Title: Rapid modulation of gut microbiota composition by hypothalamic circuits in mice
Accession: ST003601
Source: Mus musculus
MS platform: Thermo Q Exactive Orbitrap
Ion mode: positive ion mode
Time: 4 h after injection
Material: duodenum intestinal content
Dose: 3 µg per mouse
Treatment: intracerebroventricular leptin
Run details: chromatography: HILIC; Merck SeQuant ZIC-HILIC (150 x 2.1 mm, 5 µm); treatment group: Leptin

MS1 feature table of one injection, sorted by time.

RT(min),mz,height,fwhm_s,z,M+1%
3.19,318.3150,1.2e6,13,-,-
3.19,212.2370,7.4e5,13,-,-
3.19,76.3243,5.9e5,13,-,-
3.19,135.1027,5.5e5,13,-,-
3.19,305.3174,4.9e5,10,-,-
3.19,67.0417,3.7e5,39,-,-
3.19,86.0956,1.4e5,19,-,-
3.19,62.0602,6.3e4,16,-,-
3.24,290.2841,1.5e6,13,1,27
3.24,304.1570,1.2e6,16,-,-
3.24,375.1866,4.8e5,16,-,-
3.24,92.0024,2.6e5,13,-,-
3.24,496.3084,2.6e5,32,1,40
3.24,174.1236,2.2e5,13,-,-
3.24,529.2942,2.1e5,19,-,-
3.24,157.0970,2.1e5,13,-,-
3.24,225.1231,1.6e5,16,-,-
3.24,637.4675,8.6e4,29,2,106
3.24,80.0368,7.1e4,29,-,-
3.29,103.0631,6.5e5,13,-,-
3.29,314.1806,6.2e5,13,-,-
3.29,240.0686,4.6e5,10,-,-
3.29,304.1503,3.8e5,23,-,-
3.29,480.2770,2.1e5,23,-,-
3.29,288.1548,1.3e5,19,-,-
3.35,515.3144,1.4e6,16,1,28
3.35,560.3361,3.6e5,10,-,-
3.35,742.5370,2.8e5,36,1,52
3.35,163.0614,2.5e5,13,-,-
3.35,517.2937,2.4e5,23,-,-
3.35,300.1913,2.1e5,19,-,-
3.35,558.3203,1.9e5,13,-,-
3.35,152.0705,1.8e5,23,-,-
3.35,435.1906,1.5e5,13,-,-
3.35,463.2210,1.1e5,13,-,-
3.35,212.1391,1.1e5,13,-,-
3.35,500.3573,8.5e4,13,-,-
3.35,432.2797,8.4e4,29,-,-
3.35,335.2112,7.9e4,16,-,-
3.35,130.0611,7.8e4,26,-,-
3.40,298.3463,4.6e5,10,-,-
3.40,714.5057,3.3e5,33,1,46
3.40,498.2893,2.2e5,23,1,28
3.40,401.2026,6.4e4,13,-,-
3.45,224.0834,1.2e6,10,-,-
3.45,151.0613,9.3e5,147,1,8
3.45,320.1270,6.2e5,13,-,-
3.45,442.3674,2.3e5,13,-,-
3.45,357.2127,2.2e5,13,-,-
3.45,283.1033,2.0e5,20,-,-
3.45,698.3529,9.4e4,33,-,-
3.45,397.2440,9.4e4,16,-,-
3.45,147.0763,7.4e4,13,-,-
3.45,124.1001,7.2e4,131,-,-
3.45,553.3341,6.2e4,13,-,-
3.45,176.0375,6.0e4,26,-,-
3.51,100.0756,1.1e6,36,-,-
3.51,139.0501,7.5e5,13,-,-
3.51,423.1975,4.4e5,16,1,22
3.51,190.0708,4.3e5,13,-,-
3.51,210.1487,2.5e5,13,-,-
3.51,716.5208,1.8e5,33,1,38
3.51,83.0802,1.8e5,33,-,-
3.51,240.0356,1.8e5,20,-,-
3.51,239.1133,1.8e5,16,-,-
3.51,228.1956,1.7e5,42,-,-
3.51,428.3518,1.6e5,16,-,-
3.51,208.0638,1.2e5,13,-,-
3.51,290.1534,1.0e5,16,-,-
3.51,428.4092,1.0e5,13,-,-
3.51,486.2335,9.0e4,13,-,-
3.51,247.1286,7.8e4,26,-,-
3.51,190.0496,7.1e4,16,-,-
3.51,431.2494,6.5e4,20,-,-
3.51,403.2183,4.5e4,20,-,-
3.51,81.0640,4.2e4,49,-,-
3.51,112.0757,3.2e4,59,-,-
3.51,384.3465,3.2e4,33,-,-
3.56,272.1237,9.9e5,13,1,12
3.56,83.0574,5.7e5,13,-,-
3.56,126.0661,5.0e5,13,-,-
3.56,104.0528,2.7e5,16,-,-
3.56,256.2995,2.7e5,13,-,-
3.56,264.2319,1.4e5,13,-,-
3.56,162.1276,1.2e5,16,-,-
3.56,148.0603,9.6e4,16,-,-
3.56,317.1888,8.9e4,26,-,-
3.56,359.1919,8.6e4,16,-,-
3.56,348.3255,7.9e4,16,-,-
3.56,244.1288,7.0e4,13,-,-
3.56,575.2849,6.1e4,16,-,-
3.56,373.2076,5.8e4,26,-,-
3.56,136.1120,5.7e4,26,-,-
3.56,226.1589,5.4e4,13,-,-
3.56,105.9534,4.3e4,66,-,-
3.56,744.5468,4.3e4,33,-,-
3.56,472.2759,3.7e4,13,-,-
3.62,180.1381,6.1e5,17,1,13
3.62,320.2943,5.7e5,13,1,21
3.62,83.0578,4.8e5,23,-,-
3.62,366.3361,4.6e5,13,-,-
3.62,168.0654,3.0e5,39,-,-
3.62,454.2654,2.1e5,13,1,22
3.62,356.3517,1.7e5,49,-,-
3.62,232.1806,1.5e5,16,-,-
3.62,413.2387,1.3e5,16,-,-
3.62,486.2918,1.3e5,16,-,-
3.62,369.3547,1.2e5,13,-,-
3.62,488.2167,9.9e4,13,-,-
3.62,759.4347,8.8e4,13,-,-
3.62,207.1854,8.7e4,13,-,-
3.62,442.3885,8.6e4,16,-,-
3.62,106.0524,7.5e4,39,-,-
3.62,417.2337,7.1e4,13,-,-
3.62,588.2984,7.0e4,13,-,-
3.62,399.2233,6.9e4,17,-,-
3.62,113.0345,6.3e4,62,-,-
3.62,276.1007,6.1e4,16,-,-
3.62,267.1717,5.5e4,144,-,-
3.62,442.2654,5.4e4,36,-,-
3.62,91.0947,4.3e4,102,-,-
3.67,74.0964,9.1e5,42,-,-
3.67,464.2819,7.0e5,40,1,25
3.67,690.5060,4.5e5,30,1,42
3.67,718.5373,4.0e5,33,1,44
3.67,98.0600,3.1e5,282,-,-
3.67,371.2282,2.6e5,42,-,-
3.67,367.2374,2.1e5,10,-,-
3.67,140.0705,1.9e5,13,-,-
3.67,343.1970,1.8e5,17,-,-
3.67,331.1605,1.7e5,13,-,-
3.67,131.0161,1.6e5,16,-,-
3.67,148.0377,1.4e5,16,-,-
3.67,256.2632,1.3e5,13,-,-
3.67,81.0475,1.1e5,17,-,-
3.67,193.1698,9.4e4,20,-,-
3.67,659.4813,9.1e4,20,-,-
3.67,387.2232,8.5e4,26,-,-
3.67,103.9551,8.5e4,43,-,-
3.67,446.3988,8.3e4,20,-,-
3.67,302.1705,7.9e4,29,-,-
3.67,414.2339,5.5e4,43,-,-
3.67,226.1435,5.5e4,17,-,-
3.67,353.0831,5.1e4,13,-,-
3.67,81.0413,4.7e4,40,-,-
3.67,358.3310,4.1e4,16,-,-
3.67,306.2786,4.1e4,33,-,-
3.67,348.1871,4.0e4,13,-,-
3.73,234.0792,6.6e5,13,-,-
3.73,125.0960,4.6e5,16,-,-
3.73,647.3385,3.4e5,20,1,39
3.73,154.1225,3.2e5,16,-,-
3.73,115.0501,2.9e5,13,-,-
3.73,257.1128,2.1e5,16,-,-
3.73,228.2319,1.9e5,10,-,-
3.73,414.1541,1.5e5,10,-,-
3.73,476.2168,1.5e5,13,-,-
3.73,400.3779,1.5e5,13,-,-
3.73,251.1057,1.2e5,13,-,-
3.73,240.1955,1.1e5,10,-,-
3.73,154.0455,7.9e4,13,-,-
3.73,186.0760,7.2e4,16,-,-
3.73,154.0609,6.3e4,13,-,-
3.73,470.2966,6.0e4,23,-,-
3.73,109.0716,5.9e4,56,-,-
3.73,117.0658,5.7e4,10,-,-
3.73,110.0600,5.6e4,36,-,-
3.73,149.0400,4.7e4,16,-,-
3.73,514.3225,4.5e4,26,-,-
3.73,151.0463,4.3e4,13,-,-
3.73,112.0504,4.2e4,43,-,-
3.73,102.0371,3.5e4,20,-,-
3.73,651.3455,3.3e4,16,-,-
3.73,140.1069,3.3e4,43,-,-
3.73,87.0552,3.2e4,23,-,-
3.78,306.1113,3.9e5,20,1,13
3.78,186.1851,2.6e5,10,-,-
3.78,194.1175,2.5e5,23,-,-
3.78,442.3673,2.4e5,13,-,-
3.78,152.1069,2.1e5,16,-,-
3.78,415.2546,7.3e4,16,-,-
3.78,497.3032,4.2e4,20,-,-
3.78,95.0633,4.1e4,46,-,-
3.78,180.1017,3.1e4,56,-,-
3.84,84.0807,1.2e6,66,-,-
3.84,482.2930,6.1e5,43,1,30
3.84,426.3724,4.7e5,16,1,33
3.84,446.2239,3.2e5,16,1,25
3.84,428.3521,1.6e5,16,-,-
3.84,412.3568,1.5e5,16,1,37
3.84,402.1977,1.4e5,16,1,37
3.84,144.1746,1.4e5,13,-,-
3.84,424.3565,1.3e5,13,-,-
3.84,498.3244,8.5e4,20,-,-
3.84,178.1588,7.4e4,16,-,-
3.84,659.9828,6.9e4,16,-,-
3.84,286.1755,6.8e4,13,-,-
3.84,419.2243,5.7e4,13,-,-
3.84,95.0572,5.5e4,43,-,-
3.84,316.1863,5.3e4,30,-,-
